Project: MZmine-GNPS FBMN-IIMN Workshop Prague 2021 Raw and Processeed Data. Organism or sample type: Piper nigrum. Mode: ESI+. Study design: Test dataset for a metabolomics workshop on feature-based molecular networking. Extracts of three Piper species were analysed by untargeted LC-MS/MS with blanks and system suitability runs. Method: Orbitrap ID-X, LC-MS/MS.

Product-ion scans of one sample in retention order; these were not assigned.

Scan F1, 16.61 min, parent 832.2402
91.057 31
149.045 58
150.045 15
167.055 35
221.085 48
222.085 23
225.043 29
226.043 16
239.095 44
268.978 20
281.053 36
285.010 65
286.011 27
299.062 100
300.062 40
344.977 25
345.976 20
355.069 59
356.069 37
359.029 35
360.029 18
419.997 17

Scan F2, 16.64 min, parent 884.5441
108.957 2
125.025 3
473.196 21
474.203 15
475.214 4
499.210 4
506.227 8
517.222 11
519.202 6
530.231 6
533.217 37
534.225 5
545.125 6
545.217 100
546.222 9
547.232 55
574.216 8
605.237 48
606.245 32

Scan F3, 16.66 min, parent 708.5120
89.061 13
133.088 9
383.150 5
439.213 28
495.149 3
495.277 100
551.340 33
607.405 5
708.510 8

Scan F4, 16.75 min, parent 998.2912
114.073 5
149.045 33
167.055 7
221.084 9
223.064 12
225.043 25
227.022 10
268.979 27
281.052 34
283.031 8
285.010 100
299.062 74
303.020 5
324.986 9
341.018 24
342.996 6
344.976 10
355.070 78
359.028 80
448.503 6
483.673 5
487.201 5

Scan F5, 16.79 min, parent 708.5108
89.061 13
133.088 9
383.147 5
439.210 33
495.189 3
495.273 100
551.337 34
607.401 6
708.506 7

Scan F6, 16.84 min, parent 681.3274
450.270 2
493.213 2
495.266 2
496.267 2
503.242 11
504.247 36
505.250 7
549.282 6
550.288 37
551.296 2
566.275 2
576.268 13
593.274 13
594.278 100
595.287 2
608.296 7
623.315 2
636.288 9

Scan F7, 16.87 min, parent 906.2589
114.073 7
149.044 61
167.055 24
221.084 56
225.043 51
227.022 13
239.095 44
268.978 16
281.052 28
285.010 56
299.062 64
303.020 6
324.987 9
341.018 37
342.998 6
344.976 21
355.069 46
359.028 100
400.986 8
418.995 18
429.088 7
872.839 4

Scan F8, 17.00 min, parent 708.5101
89.061 8
133.088 5
383.149 6
439.213 28
495.149 3
495.277 100
551.340 34
607.403 5
708.511 10

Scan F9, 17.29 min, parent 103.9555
58.065 22
59.073 5
60.081 100
62.929 11

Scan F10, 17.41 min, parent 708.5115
89.061 6
133.087 2
383.146 6
439.210 27
495.146 2
495.273 100
551.337 34
607.400 5
708.501 4

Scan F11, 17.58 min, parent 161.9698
88.944 26
146.096 100
147.088 24
147.104 93

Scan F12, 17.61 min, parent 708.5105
89.061 9
133.088 4
383.147 5
439.211 29
495.274 100
551.338 37
607.400 5

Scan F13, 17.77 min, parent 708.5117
89.061 6
133.087 3
227.202 2
383.147 5
439.210 29
495.272 100
551.336 34
607.399 7
708.504 3

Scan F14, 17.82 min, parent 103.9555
58.065 16
60.080 100
62.929 10

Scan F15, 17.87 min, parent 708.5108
383.147 6
439.210 30
495.147 2
495.188 3
495.273 100
551.337 36
607.400 6

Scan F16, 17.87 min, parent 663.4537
327.078 4
383.141 17
439.203 56
495.266 100
551.328 12

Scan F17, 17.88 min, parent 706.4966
383.147 6
439.210 31
495.148 3
495.188 3
495.273 100
551.337 32
607.401 5

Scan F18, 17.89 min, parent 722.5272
87.045 4
89.061 23
133.088 14
201.830 4
383.144 6
439.211 29
461.260 5
495.273 100
511.267 8
551.338 36
602.870 4

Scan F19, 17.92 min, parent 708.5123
383.147 6
439.211 29
495.148 3
495.188 3
495.274 100
496.277 2
497.281 2
551.338 36
607.401 6

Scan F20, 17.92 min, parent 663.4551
327.078 4
383.141 18
439.203 56
495.266 100
551.328 12

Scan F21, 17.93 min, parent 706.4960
383.147 6
439.210 32
495.147 2
495.188 3
495.273 100
551.337 32
607.400 5

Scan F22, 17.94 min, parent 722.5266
89.061 20
133.088 14
166.795 4
203.101 5
383.142 5
394.453 4
439.212 28
473.860 4
495.274 100
551.338 27
565.314 5
607.397 6

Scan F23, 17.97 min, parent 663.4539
327.078 4
383.140 18
439.203 57
495.265 100
551.327 11
663.463 3

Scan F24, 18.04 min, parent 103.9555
58.065 24
60.080 100
62.929 12
69.052 4

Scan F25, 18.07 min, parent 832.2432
91.057 28
114.073 5
149.045 61
167.055 24
221.084 54
225.043 38
227.022 9
239.095 47
268.979 19
281.051 43
283.030 8
285.010 72
299.061 100
303.020 7
324.985 5
341.018 17
344.976 38
355.069 76
359.028 55
400.983 11
415.036 11
418.994 18

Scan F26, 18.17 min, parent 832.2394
91.057 26
114.073 6
149.045 59
167.055 22
221.084 57
225.043 38
227.022 11
239.095 45
268.978 22
281.051 45
283.030 7
285.010 73
299.061 100
303.020 7
324.986 6
341.017 18
344.975 35
355.069 79
359.027 47
400.984 8
415.036 12
418.994 22

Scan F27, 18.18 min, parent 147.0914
64.927 100
105.953 16
123.964 11
147.091 3

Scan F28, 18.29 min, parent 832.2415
91.057 35
149.045 76
167.055 32
221.085 61
225.043 40
239.095 53
268.979 20
281.052 40
285.010 73
286.011 25
287.008 31
299.062 100
300.063 34
301.060 40
344.977 24
346.974 17
355.070 55
356.070 27
357.068 44
359.028 36
360.029 17
361.027 26

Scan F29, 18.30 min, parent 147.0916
64.927 100
105.953 17
123.964 10
147.091 2

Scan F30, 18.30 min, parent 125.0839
51.942 35
83.060 100
84.063 88

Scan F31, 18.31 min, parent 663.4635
90.976 5
189.856 1
246.861 1
327.076 2
376.299 2
383.140 5
428.920 2
439.203 26
495.264 43
551.325 5
663.463 100

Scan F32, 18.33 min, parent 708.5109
383.147 6
439.210 30
495.189 3
495.273 100
551.337 37
607.402 5
708.505 8

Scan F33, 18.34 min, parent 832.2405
91.057 43
149.045 79
167.056 37
221.085 67
225.043 43
239.095 50
268.979 22
281.052 45
285.011 81
286.011 26
287.008 35
299.062 100
300.063 41
301.060 38
344.977 29
346.975 24
355.070 67
356.071 32
357.068 50
359.029 43
360.030 20
361.027 25

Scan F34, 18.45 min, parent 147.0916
64.927 100
105.953 11
123.964 15
147.091 3

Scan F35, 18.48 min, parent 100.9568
58.932 12
59.060 100
59.930 11
59.940 23
60.044 4
85.107 2

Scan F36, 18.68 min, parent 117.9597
58.065 100
59.073 66
59.930 9
72.937 3
76.933 21
94.943 11

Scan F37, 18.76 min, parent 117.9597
58.065 100
59.073 69
59.930 11
72.937 2
76.933 27
94.944 14

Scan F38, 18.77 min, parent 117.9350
58.065 100
59.073 69
59.930 12
72.937 3
76.933 31
94.943 16

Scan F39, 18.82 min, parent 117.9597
58.065 100
59.073 68
59.930 11
72.937 2
76.933 26
94.943 14

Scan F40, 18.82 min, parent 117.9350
58.065 100
59.073 66
59.930 14
72.937 3
76.933 32
94.944 15

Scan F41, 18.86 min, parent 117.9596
58.065 100
59.073 66
59.930 11
72.937 3
76.933 27
94.943 15

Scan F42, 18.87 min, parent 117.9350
57.935 2
58.065 100
59.073 68
59.930 14
72.937 3
76.933 30
94.943 17

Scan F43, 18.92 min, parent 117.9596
58.065 100
59.073 64
59.930 11
72.937 2
76.933 26
94.943 13

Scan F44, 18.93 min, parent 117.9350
57.935 2
58.065 100
59.073 69
59.930 12
72.937 3
76.933 29
94.943 16

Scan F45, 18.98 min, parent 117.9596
58.065 100
59.073 65
59.930 12
72.937 2
76.933 25
94.944 14

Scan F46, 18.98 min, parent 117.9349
57.935 2
58.065 100
59.073 67
59.930 12
72.937 3
76.933 29
94.943 16

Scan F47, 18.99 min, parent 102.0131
56.965 100
88.023 5
97.007 3

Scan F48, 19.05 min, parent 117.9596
57.935 2
58.065 100
59.073 66
59.930 10
72.937 3
76.933 22
94.944 12

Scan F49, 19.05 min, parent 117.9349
57.935 2
58.065 100
59.073 69
59.930 12
72.937 2
76.933 27
94.943 13

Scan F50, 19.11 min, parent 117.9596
58.065 100
59.073 68
59.930 11
76.933 22
94.943 11

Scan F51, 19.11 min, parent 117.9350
58.065 100
59.073 66
59.930 11
72.937 2
76.933 24
94.944 12

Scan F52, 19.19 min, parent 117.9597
58.065 100
59.073 65
59.930 9
72.937 2
76.933 19
94.943 9

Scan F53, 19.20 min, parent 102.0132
56.965 100
58.065 3
59.930 2
60.957 4
78.997 7
79.018 3
97.007 5

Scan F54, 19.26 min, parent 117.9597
58.065 100
59.073 67
59.930 8
72.937 2
76.933 19
94.943 10

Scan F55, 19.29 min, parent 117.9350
58.065 100
59.073 66
59.930 8
76.933 20
94.943 10

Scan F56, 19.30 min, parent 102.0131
56.965 100
58.065 3
60.957 5
78.997 9
79.017 4
97.007 6
